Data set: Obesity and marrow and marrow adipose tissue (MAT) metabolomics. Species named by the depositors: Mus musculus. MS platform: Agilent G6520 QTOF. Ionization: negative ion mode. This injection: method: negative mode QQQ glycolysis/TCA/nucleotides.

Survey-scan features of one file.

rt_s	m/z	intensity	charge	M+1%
197	677.349	9.1e2	-	-
197	675.349	8.7e2	-	-
198	239.130	1.1e3	-	-
198	637.329	9.8e2	-	-
199	607.304	2.2e3	-	-
199	709.362	1.1e3	-	-
199	697.345	9.2e2	-	-
199	727.366	9.0e2	-	-
200	445.223	1.8e3	-	-
200	589.298	1.3e3	-	-
200	239.133	9.4e2	-	-
200	725.373	8.3e2	-	-
200	595.289	8.0e2	-	-
201	593.296	1.8e3	-	-
201	695.354	8.5e2	-	-
201	587.321	8.0e2	-	-
202	519.259	2.2e3	1	39
202	487.273	2.0e3	-	-
202	681.341	1.5e3	-	-
202	663.342	1.4e3	-	-
202	545.284	1.3e3	1	41
202	603.304	9.4e2	-	-
202	608.311	8.3e2	-	-
202	645.339	8.0e2	-	-
203	531.277	1.7e3	-	-
203	651.329	1.2e3	-	-
203	250.044	1.1e3	-	-
203	250.985	9.8e2	-	-
203	543.278	9.7e2	-	-
203	513.262	8.7e2	-	-
204	503.266	1.9e3	-	-
204	547.278	1.8e3	-	-
204	417.195	1.2e3	-	-
205	213.188	1.8e3	-	-
205	577.295	1.6e3	-	-
205	549.269	1.4e3	-	-
205	579.291	1.2e3	-	-
205	180.993	1.1e3	-	-
205	136.936	8.0e2	-	-
205	653.329	8.0e2	-	-
206	470.255	1.0e3	-	-
206	592.310	9.6e2	-	-
206	527.266	8.2e2	-	-
206	639.305	8.1e2	-	-
206	111.002	8.0e2	-	-
207	517.269	2.0e3	-	-
207	459.230	1.8e3	-	-
207	529.281	1.2e3	-	-
207	325.185	1.2e3	-	-
208	193.077	1.9e3	-	-
208	609.307	1.7e3	-	-
208	489.259	1.7e3	-	-
208	473.248	1.5e3	-	-
208	257.929	1.0e3	-	-
208	329.098	1.0e3	-	-
208	509.223	1.0e3	-	-
208	536.277	9.5e2	-	-
208	637.323	9.5e2	-	-
208	396.869	8.6e2	-	-
209	389.190	2.0e3	-	-
209	407.187	1.0e3	-	-
209	573.292	9.4e2	-	-
209	481.210	8.5e2	-	-
210	625.312	1.8e3	-	-
210	439.183	1.0e3	-	-
210	341.036	9.5e2	-	-
210	449.226	9.1e2	-	-
210	275.104	9.0e2	-	-
211	563.279	1.1e3	-	-
211	366.890	1.1e3	-	-
211	211.067	1.0e3	-	-
211	755.377	8.9e2	-	-
211	518.271	8.3e2	-	-
211	485.241	7.9e2	-	-
212	529.272	1.0e3	-	-
212	508.250	9.4e2	-	-
212	499.245	9.0e2	-	-
213	345.094	1.9e3	-	-
213	699.353	1.0e3	-	-
213	303.234	8.9e2	-	-
213	677.342	8.8e2	-	-
213	276.935	8.4e2	-	-
213	439.175	8.4e2	-	-
213	301.215	8.3e2	-	-
214	495.221	1.5e3	-	-
214	250.040	1.3e3	-	-
214	429.214	1.3e3	-	-
214	380.982	1.1e3	-	-
214	504.263	1.0e3	-	-
214	486.253	9.5e2	-	-
215	519.269	2.0e3	1	36
215	505.260	1.8e3	-	-
215	581.286	1.7e3	-	-
215	165.025	1.2e3	-	-
215	553.266	1.2e3	-	-
215	391.187	1.0e3	-	-
215	611.296	9.6e2	-	-
215	725.365	9.0e2	-	-
216	537.262	1.4e3	-	-
216	552.278	1.3e3	-	-
